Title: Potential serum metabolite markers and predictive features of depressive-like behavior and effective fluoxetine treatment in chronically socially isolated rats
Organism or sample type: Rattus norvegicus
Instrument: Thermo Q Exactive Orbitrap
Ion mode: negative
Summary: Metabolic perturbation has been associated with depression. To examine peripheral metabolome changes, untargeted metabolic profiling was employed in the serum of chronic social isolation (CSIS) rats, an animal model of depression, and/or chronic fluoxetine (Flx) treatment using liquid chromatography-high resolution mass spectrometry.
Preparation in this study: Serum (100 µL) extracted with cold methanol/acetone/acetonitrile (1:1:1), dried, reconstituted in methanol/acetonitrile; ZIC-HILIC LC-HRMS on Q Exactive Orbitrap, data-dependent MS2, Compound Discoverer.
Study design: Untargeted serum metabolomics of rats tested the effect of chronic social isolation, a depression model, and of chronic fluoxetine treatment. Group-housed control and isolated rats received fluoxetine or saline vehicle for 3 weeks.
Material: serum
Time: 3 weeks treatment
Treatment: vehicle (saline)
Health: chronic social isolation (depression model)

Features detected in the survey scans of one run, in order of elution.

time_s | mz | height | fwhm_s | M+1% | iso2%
305 | 531.854 | 1.2e4 | 20 | - | -
305 | 237.062 | 1.2e4 | 36 | - | -
305 | 80.975 | 8.3e3 | 80 | - | -
308 | 230.997 | 3.5e5 | 23 | 10 | 5
308 | 254.971 | 8.2e4 | 23 | - | -
308 | 323.071 | 7.3e4 | 23 | - | -
308 | 212.042 | 5.1e4 | 26 | - | -
308 | 260.002 | 3.7e4 | 36 | - | -
308 | 115.005 | 2.8e4 | 30 | - | -
308 | 325.096 | 1.6e4 | 23 | - | -
308 | 305.060 | 1.1e4 | 17 | - | -
308 | 383.080 | 1.1e4 | 27 | - | -
308 | 174.078 | 8.4e3 | 30 | - | -
311 | 335.109 | 1.9e5 | 16 | 15 | -
311 | 167.057 | 1.3e5 | 10 | - | -
311 | 305.033 | 6.9e4 | 23 | - | -
311 | 351.104 | 6.2e4 | 16 | - | -
311 | 433.157 | 6.1e4 | 16 | - | -
311 | 458.087 | 5.3e4 | 13 | - | -
311 | 421.110 | 4.8e4 | 16 | - | -
311 | 186.042 | 4.4e4 | 30 | - | -
311 | 248.077 | 4.3e4 | 26 | - | -
311 | 156.031 | 3.0e4 | 23 | - | -
311 | 365.120 | 2.9e4 | 17 | - | -
311 | 378.159 | 2.3e4 | 30 | - | -
311 | 204.052 | 2.2e4 | 23 | - | -
311 | 330.092 | 1.7e4 | 17 | - | -
311 | 406.982 | 1.6e4 | 13 | - | -
311 | 343.095 | 1.5e4 | 13 | - | -
311 | 188.070 | 1.2e4 | 16 | - | -
311 | 225.047 | 1.2e4 | 13 | - | -
311 | 200.003 | 1.1e4 | 17 | - | -
311 | 408.979 | 1.1e4 | 13 | - | -
311 | 472.079 | 1.1e4 | 33 | - | -
314 | 112.987 | 4.2e5 | 73 | 2 | -
314 | 157.028 | 3.7e5 | 17 | - | -
314 | 219.069 | 1.7e5 | 17 | - | -
314 | 159.025 | 1.1e5 | 17 | - | -
314 | 250.068 | 1.1e5 | 20 | - | -
314 | 265.083 | 7.5e4 | 17 | - | -
314 | 145.063 | 6.2e4 | 20 | - | -
314 | 308.110 | 5.7e4 | 20 | - | -
314 | 235.063 | 5.4e4 | 17 | - | -
314 | 125.073 | 5.4e4 | 20 | - | -
314 | 272.050 | 4.6e4 | 20 | - | -
314 | 223.050 | 4.1e4 | 20 | - | -
314 | 218.072 | 3.5e4 | 17 | - | -
314 | 127.053 | 3.3e4 | 27 | - | -
314 | 339.054 | 3.3e4 | 27 | - | -
314 | 169.063 | 2.5e4 | 20 | - | -
314 | 249.079 | 1.9e4 | 20 | - | -
314 | 230.067 | 1.6e4 | 17 | - | -
314 | 369.061 | 1.5e4 | 13 | - | -
314 | 175.033 | 1.5e4 | 33 | - | -
314 | 247.028 | 1.5e4 | 27 | - | -
314 | 112.042 | 1.4e4 | 27 | - | -
314 | 262.075 | 1.4e4 | 17 | - | -
314 | 348.112 | 1.3e4 | 26 | - | -
314 | 232.083 | 1.2e4 | 20 | - | -
314 | 89.008 | 9.2e3 | 30 | - | -
314 | 294.995 | 8.7e3 | 13 | - | -
314 | 191.011 | 8.6e3 | 23 | - | -
314 | 171.987 | 7.7e3 | 26 | - | -
318 | 185.013 | 4.9e5 | 20 | 4 | 4
318 | 122.977 | 2.5e5 | 130 | - | -
318 | 132.031 | 1.1e5 | 23 | - | -
318 | 66.010 | 9.7e4 | 23 | - | -
318 | 411.108 | 7.0e4 | 17 | 16 | 30
318 | 92.929 | 5.8e4 | 40 | - | -
318 | 211.083 | 4.4e4 | 17 | - | -
318 | 438.126 | 4.2e4 | 17 | - | -
318 | 89.046 | 3.8e4 | 23 | - | -
318 | 94.926 | 3.7e4 | 37 | - | -
318 | 138.032 | 3.5e4 | 36 | - | -
318 | 281.091 | 3.4e4 | 20 | - | -
318 | 93.010 | 3.2e4 | 17 | - | -
318 | 143.084 | 2.3e4 | 16 | - | -
318 | 263.077 | 2.1e4 | 60 | - | -
318 | 153.020 | 1.9e4 | 13 | - | -
318 | 236.061 | 1.8e4 | 13 | - | -
318 | 197.007 | 1.7e4 | 40 | - | -
318 | 417.177 | 1.4e4 | 36 | - | -
318 | 176.994 | 1.1e4 | 33 | - | -
318 | 98.908 | 1.0e4 | 60 | - | -
318 | 168.837 | 9.3e3 | 33 | - | -
318 | 833.520 | 8.8e3 | 27 | - | -
318 | 88.989 | 7.5e3 | 46 | - | -
321 | 119.948 | 8.3e4 | 43 | - | -
321 | 337.039 | 6.2e4 | 27 | - | -
321 | 201.054 | 4.3e4 | 13 | - | -
321 | 234.008 | 4.1e4 | 17 | - | -
321 | 539.286 | 3.5e4 | 23 | - | -
321 | 421.136 | 2.7e4 | 17 | - | -
321 | 121.945 | 2.6e4 | 46 | - | -
321 | 165.078 | 2.5e4 | 20 | - | -
321 | 239.056 | 2.4e4 | 17 | - | -
321 | 323.059 | 2.2e4 | 20 | - | -
321 | 255.088 | 1.7e4 | 23 | - | -
321 | 286.039 | 1.6e4 | 17 | - | -
321 | 423.130 | 1.4e4 | 37 | - | -
321 | 135.046 | 1.4e4 | 43 | - | -
321 | 116.922 | 1.2e4 | 103 | - | -
321 | 149.035 | 1.0e4 | 17 | - | -
321 | 123.010 | 1.0e4 | 17 | - | -
324 | 431.142 | 5.1e4 | 13 | - | -
324 | 456.072 | 4.4e4 | 20 | - | -
324 | 429.082 | 3.5e4 | 13 | - | -
324 | 307.969 | 3.3e4 | 23 | - | -
324 | 218.997 | 2.6e4 | 20 | - | -
324 | 182.023 | 2.2e4 | 20 | - | -
324 | 194.961 | 2.1e4 | 20 | - | -
324 | 162.979 | 2.1e4 | 43 | - | -
324 | 89.014 | 2.1e4 | 76 | - | -
324 | 263.058 | 1.7e4 | 37 | - | -
324 | 246.067 | 1.6e4 | 43 | - | -
324 | 343.140 | 1.6e4 | 43 | - | -
324 | 171.833 | 1.1e4 | 23 | - | -
324 | 551.286 | 1.0e4 | 17 | - | -
328 | 277.002 | 3.8e5 | 27 | 10 | 5
328 | 197.046 | 6.0e4 | 23 | - | -
328 | 480.126 | 2.3e4 | 17 | - | -
328 | 555.238 | 1.5e4 | 17 | - | -
328 | 294.065 | 1.5e4 | 17 | - | -
328 | 167.838 | 1.2e4 | 20 | - | -
328 | 126.032 | 1.1e4 | 30 | - | -
331 | 86.000 | 3.2e5 | 33 | - | -
331 | 111.021 | 2.9e5 | 20 | - | -
331 | 134.896 | 2.1e5 | 23 | - | -
331 | 472.066 | 1.4e5 | 20 | 20 | -
331 | 66.010 | 1.3e5 | 13 | - | -
331 | 152.036 | 9.8e4 | 17 | - | -
331 | 160.843 | 9.2e4 | 37 | - | -
331 | 140.037 | 9.2e4 | 17 | - | -
331 | 162.840 | 9.1e4 | 37 | - | -
331 | 406.963 | 7.9e4 | 20 | - | -
331 | 523.108 | 7.5e4 | 13 | - | -
331 | 122.026 | 7.0e4 | 17 | - | -
331 | 521.072 | 5.4e4 | 17 | 30 | -
331 | 148.042 | 4.0e4 | 23 | - | -
331 | 93.010 | 3.6e4 | 13 | - | -
331 | 280.950 | 3.2e4 | 17 | - | -
331 | 82.030 | 3.0e4 | 23 | - | -
331 | 187.110 | 2.7e4 | 17 | - | -
331 | 153.032 | 2.0e4 | 33 | - | -
331 | 418.111 | 2.0e4 | 17 | - | -
331 | 69.761 | 1.9e4 | 13 | - | -
331 | 141.869 | 1.4e4 | 50 | - | -
331 | 360.998 | 1.1e4 | 17 | - | -
331 | 150.993 | 1.1e4 | 40 | - | -
331 | 319.228 | 1.1e4 | 53 | - | -
331 | 68.014 | 1.0e4 | 139 | - | -
334 | 349.089 | 4.8e5 | 17 | 11 | -
334 | 230.115 | 3.9e5 | 20 | 7 | -
334 | 331.078 | 2.3e5 | 17 | 13 | -
334 | 110.026 | 2.2e5 | 17 | - | -
334 | 419.094 | 2.1e5 | 20 | 20 | -
334 | 363.105 | 1.8e5 | 17 | 13 | -
334 | 375.130 | 1.3e5 | 20 | 21 | -
334 | 487.132 | 1.2e5 | 13 | - | -
334 | 200.057 | 1.2e5 | 17 | - | -
334 | 404.966 | 8.5e4 | 20 | - | -
334 | 318.021 | 6.7e4 | 17 | - | -
334 | 474.184 | 5.1e4 | 17 | - | -
334 | 367.045 | 5.0e4 | 20 | - | -
334 | 380.175 | 4.7e4 | 23 | - | -
334 | 244.060 | 4.5e4 | 17 | - | -
334 | 311.050 | 4.3e4 | 17 | - | -
334 | 408.961 | 3.9e4 | 17 | - | -
334 | 124.042 | 3.9e4 | 20 | - | -
334 | 293.110 | 3.9e4 | 23 | - | -
334 | 371.006 | 3.8e4 | 17 | - | -
334 | 357.055 | 3.7e4 | 17 | - | -
334 | 391.099 | 3.2e4 | 17 | - | -
334 | 485.978 | 3.1e4 | 13 | - | -
334 | 297.956 | 2.7e4 | 17 | - | -
334 | 341.079 | 2.7e4 | 20 | - | -
334 | 280.036 | 2.7e4 | 20 | - | -
334 | 60.767 | 2.5e4 | 13 | - | -
334 | 468.973 | 2.5e4 | 13 | - | -
334 | 373.003 | 2.4e4 | 13 | - | -
334 | 291.099 | 2.3e4 | 20 | - | -
334 | 361.087 | 2.1e4 | 13 | - | -
334 | 357.075 | 1.7e4 | 17 | - | -
334 | 372.105 | 1.5e4 | 13 | - | -
334 | 213.088 | 1.5e4 | 17 | - | -
334 | 353.200 | 1.0e4 | 76 | - | -
338 | 484.067 | 4.1e5 | 13 | 22 | -
338 | 91.004 | 3.9e5 | 33 | - | -
338 | 424.103 | 3.2e5 | 13 | 17 | -
338 | 536.210 | 9.5e4 | 17 | - | -
338 | 475.066 | 9.3e4 | 13 | - | -
338 | 244.029 | 7.2e4 | 20 | - | -
338 | 583.255 | 6.4e4 | 13 | - | -
338 | 513.136 | 6.2e4 | 17 | - | -
338 | 525.270 | 4.9e4 | 17 | - | -
338 | 505.077 | 4.9e4 | 13 | - | -
338 | 206.050 | 3.8e4 | 40 | - | -
338 | 150.024 | 3.5e4 | 17 | - | -
338 | 123.972 | 3.2e4 | 17 | - | -
338 | 758.356 | 3.1e4 | 10 | - | -
338 | 151.041 | 2.4e4 | 30 | - | -
338 | 159.034 | 2.1e4 | 17 | - | -
338 | 124.016 | 1.2e4 | 46 | - | -
338 | 144.961 | 1.2e4 | 43 | - | -
338 | 120.998 | 1.1e4 | 27 | - | -
341 | 230.997 | 5.3e5 | 20 | 9 | 5
341 | 160.041 | 3.7e5 | 20 | - | -
341 | 261.007 | 3.4e5 | 20 | 10 | 5
341 | 269.067 | 2.5e5 | 17 | 12 | -
341 | 173.010 | 1.8e5 | 20 | - | -
341 | 66.010 | 1.4e5 | 50 | - | -
341 | 246.992 | 1.0e5 | 20 | - | -
341 | 152.999 | 6.5e4 | 13 | - | -
341 | 188.987 | 6.0e4 | 17 | - | -
341 | 554.316 | 4.9e4 | 20 | - | -
341 | 481.002 | 4.4e4 | 13 | - | -
341 | 324.975 | 4.1e4 | 17 | - | -
341 | 472.002 | 3.8e4 | 13 | - | -
341 | 183.005 | 3.5e4 | 156 | - | -
341 | 85.030 | 3.5e4 | 33 | - | -
341 | 265.011 | 2.4e4 | 17 | - | -
341 | 94.005 | 2.0e4 | 73 | - | -
341 | 181.034 | 1.7e4 | 20 | - | -
341 | 502.984 | 1.7e4 | 13 | - | -
341 | 443.020 | 1.5e4 | 13 | - | -
341 | 132.901 | 1.5e4 | 70 | - | -
341 | 60.000 | 1.3e4 | 13 | - | -
344 | 308.117 | 3.3e5 | 30 | 14 | 4
344 | 75.009 | 1.3e5 | 43 | - | -
344 | 473.181 | 9.1e4 | 13 | - | -
344 | 135.972 | 8.8e4 | 50 | - | -
344 | 533.144 | 8.0e4 | 13 | - | -
344 | 332.062 | 2.9e4 | 17 | - | -
344 | 111.010 | 1.8e4 | 20 | - | -
344 | 156.006 | 1.4e4 | 109 | - | -
344 | 191.995 | 1.3e4 | 106 | - | -
344 | 175.016 | 1.3e4 | 20 | - | -
344 | 109.042 | 1.2e4 | 146 | - | -
348 | 231.099 | 2.9e5 | 20 | 9 | -
348 | 158.047 | 1.1e5 | 27 | - | -
348 | 155.047 | 9.6e4 | 20 | - | -
348 | 235.069 | 7.2e4 | 17 | - | -
348 | 236.971 | 6.7e4 | 17 | - | -
348 | 619.272 | 6.6e4 | 13 | 36 | -
348 | 470.349 | 6.1e4 | 13 | - | -
348 | 507.165 | 5.4e4 | 13 | - | -
348 | 138.032 | 4.5e4 | 23 | - | -
348 | 263.023 | 4.4e4 | 17 | - | -
348 | 432.151 | 2.0e4 | 13 | - | -
348 | 411.102 | 1.7e4 | 13 | - | -
348 | 294.094 | 1.6e4 | 17 | - | -
348 | 318.065 | 1.5e4 | 13 | - | -
348 | 138.972 | 1.3e4 | 116 | - | -
351 | 173.058 | 4.9e5 | 20 | 9 | 6
351 | 232.976 | 3.9e5 | 17 | 8 | -
351 | 389.120 | 2.0e5 | 20 | 19 | -
351 | 96.010 | 1.2e5 | 60 | - | -
351 | 208.062 | 8.8e4 | 20 | - | -
351 | 282.135 | 8.3e4 | 20 | - | -
351 | 206.083 | 7.2e4 | 20 | - | -
351 | 336.152 | 6.4e4 | 20 | - | -
351 | 311.077 | 6.1e4 | 20 | - | -
351 | 157.038 | 6.1e4 | 13 | - | -
351 | 153.020 | 4.9e4 | 17 | - | -
351 | 362.101 | 4.9e4 | 20 | - | -
351 | 109.031 | 3.5e4 | 20 | - | -
351 | 502.157 | 3.3e4 | 17 | - | -
351 | 186.093 | 3.0e4 | 17 | - | -
351 | 653.257 | 2.9e4 | 13 | - | -
351 | 114.021 | 2.7e4 | 76 | - | -
351 | 144.083 | 2.5e4 | 13 | - | -
351 | 164.073 | 1.7e4 | 17 | - | -
351 | 89.007 | 1.1e4 | 50 | - | -
354 | 126.937 | 3.1e5 | 83 | - | -
354 | 197.809 | 3.0e5 | 17 | - | -
354 | 195.811 | 2.1e5 | 17 | - | -
354 | 83.025 | 1.0e5 | 169 | - | -
354 | 444.333 | 8.4e4 | 10 | - | -
354 | 276.018 | 4.7e4 | 17 | - | -
354 | 166.015 | 4.7e4 | 33 | - | -
354 | 255.233 | 4.3e4 | 10 | - | -
354 | 93.010 | 3.9e4 | 20 | - | -
354 | 236.052 | 3.3e4 | 20 | - | -
354 | 201.803 | 3.0e4 | 30 | - | -
354 | 773.535 | 2.9e4 | 17 | 48 | -
354 | 107.025 | 2.8e4 | 33 | - | -
354 | 303.054 | 2.3e4 | 23 | - | -
354 | 110.001 | 2.1e4 | 50 | - | -
354 | 216.057 | 1.9e4 | 46 | - | -
354 | 351.057 | 1.8e4 | 70 | - | -
354 | 287.077 | 1.8e4 | 23 | - | -
354 | 118.006 | 1.7e4 | 50 | - | -
354 | 105.024 | 1.6e4 | 20 | - | -
354 | 155.953 | 1.6e4 | 26 | - | -
354 | 89.042 | 1.5e4 | 30 | - | -
354 | 204.945 | 1.5e4 | 56 | - | -
354 | 137.000 | 1.2e4 | 20 | - | -
354 | 292.086 | 1.2e4 | 13 | - | -
354 | 273.978 | 1.1e4 | 30 | - | -
358 | 251.086 | 2.7e5 | 13 | - | -
358 | 203.038 | 2.5e5 | 46 | 8 | -
358 | 187.043 | 2.1e5 | 53 | - | -
358 | 199.806 | 1.2e5 | 20 | - | -
358 | 133.052 | 1.0e5 | 133 | - | -
358 | 243.968 | 9.9e4 | 69 | - | -
358 | 287.063 | 8.4e4 | 13 | - | -
358 | 178.881 | 8.4e4 | 26 | - | -
358 | 217.053 | 7.3e4 | 46 | - | -
358 | 219.032 | 7.1e4 | 50 | - | -
358 | 161.047 | 7.0e4 | 79 | - | -
358 | 248.922 | 4.0e4 | 56 | - | -
358 | 186.046 | 3.8e4 | 66 | - | -
358 | 180.880 | 3.4e4 | 26 | - | -
358 | 233.048 | 3.2e4 | 50 | - | -
358 | 747.519 | 3.0e4 | 13 | - | -
358 | 69.009 | 2.8e4 | 43 | - | -
358 | 108.047 | 2.5e4 | 20 | - | -
358 | 126.021 | 2.5e4 | 46 | - | -
358 | 218.036 | 1.9e4 | 43 | - | -
358 | 195.034 | 1.9e4 | 70 | - | -
358 | 858.522 | 1.6e4 | 66 | - | -
358 | 121.006 | 1.5e4 | 156 | - | -
358 | 118.017 | 1.4e4 | 133 | - | -
358 | 138.861 | 1.2e4 | 30 | - | -
358 | 129.040 | 1.2e4 | 46 | - | -
358 | 140.011 | 1.2e4 | 30 | - | -
358 | 209.013 | 1.1e4 | 17 | - | -
358 | 189.089 | 9.9e3 | 40 | - | -
358 | 188.093 | 9.0e3 | 17 | - | -
358 | 211.047 | 8.8e3 | 26 | - | -
358 | 118.024 | 8.7e3 | 56 | - | -
358 | 157.052 | 8.6e3 | 26 | - | -
361 | 92.035 | 4.0e5 | 89 | - | -
361 | 144.047 | 3.2e5 | 16 | - | -
361 | 103.041 | 3.1e5 | 80 | - | -
361 | 188.036 | 2.9e5 | 16 | - | -
361 | 129.057 | 2.2e5 | 166 | - | -
361 | 204.052 | 2.0e5 | 17 | - | -
361 | 71.014 | 8.5e4 | 46 | - | -
361 | 805.417 | 7.5e4 | 17 | 49 | -
361 | 137.037 | 6.8e4 | 16 | - | -
361 | 332.074 | 6.5e4 | 13 | - | -
361 | 315.084 | 5.3e4 | 13 | - | -
361 | 190.073 | 5.1e4 | 16 | - | -
361 | 185.057 | 5.0e4 | 17 | - | -
361 | 745.503 | 3.1e4 | 17 | - | -
361 | 261.073 | 3.1e4 | 33 | - | -
361 | 134.001 | 2.9e4 | 63 | - | -
361 | 159.031 | 2.8e4 | 69 | - | -
361 | 289.059 | 2.8e4 | 13 | - | -
361 | 393.115 | 2.7e4 | 16 | - | -
361 | 230.013 | 2.6e4 | 13 | - | -
361 | 217.977 | 2.0e4 | 113 | - | -
361 | 359.135 | 1.6e4 | 63 | - | -
361 | 119.026 | 1.6e4 | 103 | - | -
361 | 175.018 | 1.5e4 | 36 | - | -
361 | 172.062 | 1.5e4 | 26 | - | -
361 | 331.104 | 1.4e4 | 17 | - | -
361 | 194.083 | 1.4e4 | 96 | - | -
361 | 861.550 | 1.2e4 | 46 | - | -
361 | 106.006 | 1.0e4 | 33 | - | -
361 | 121.040 | 9.4e3 | 30 | - | -
361 | 69.035 | 8.0e3 | 26 | - | -
364 | 280.078 | 1.8e5 | 20 | 7 | -
364 | 75.009 | 1.6e5 | 20 | - | -
364 | 347.098 | 1.2e5 | 13 | - | -
364 | 89.047 | 8.1e4 | 26 | - | -
364 | 390.158 | 6.1e4 | 20 | 21 | -
364 | 99.927 | 4.6e4 | 89 | - | -
364 | 406.152 | 4.4e4 | 16 | - | -
364 | 199.073 | 3.8e4 | 16 | - | -
364 | 481.183 | 3.5e4 | 13 | - | -
364 | 173.094 | 2.9e4 | 16 | - | -
364 | 253.060 | 2.8e4 | 16 | - | -
364 | 416.123 | 2.5e4 | 16 | - | -
364 | 203.057 | 2.4e4 | 63 | - | -
364 | 350.128 | 2.4e4 | 20 | - | -
364 | 236.060 | 2.3e4 | 33 | - | -
364 | 194.119 | 2.2e4 | 13 | - | -
364 | 90.020 | 2.1e4 | 73 | - | -
364 | 391.125 | 1.7e4 | 20 | - | -
364 | 389.161 | 1.7e4 | 13 | - | -
364 | 472.078 | 1.5e4 | 36 | - | -
364 | 82.946 | 1.5e4 | 66 | - | -
364 | 218.081 | 1.5e4 | 13 | - | -
364 | 115.016 | 1.3e4 | 66 | - | -
364 | 201.023 | 1.1e4 | 33 | - | -
364 | 317.008 | 1.1e4 | 13 | - | -
368 | 172.099 | 5.0e5 | 20 | 7 | -
368 | 585.288 | 3.6e5 | 13 | 25 | -
368 | 248.150 | 2.6e5 | 20 | 12 | -
368 | 301.056 | 2.2e5 | 46 | 31 | -
368 | 328.117 | 2.1e5 | 20 | 11 | 29
368 | 447.134 | 1.8e5 | 13 | 17 | -
368 | 510.230 | 1.3e5 | 16 | 23 | -
368 | 299.157 | 1.2e5 | 16 | - | -
368 | 468.172 | 1.1e5 | 20 | 22 | -
368 | 280.086 | 1.1e5 | 16 | - | -
368 | 115.078 | 8.0e4 | 16 | - | -
368 | 152.109 | 7.5e4 | 20 | - | -
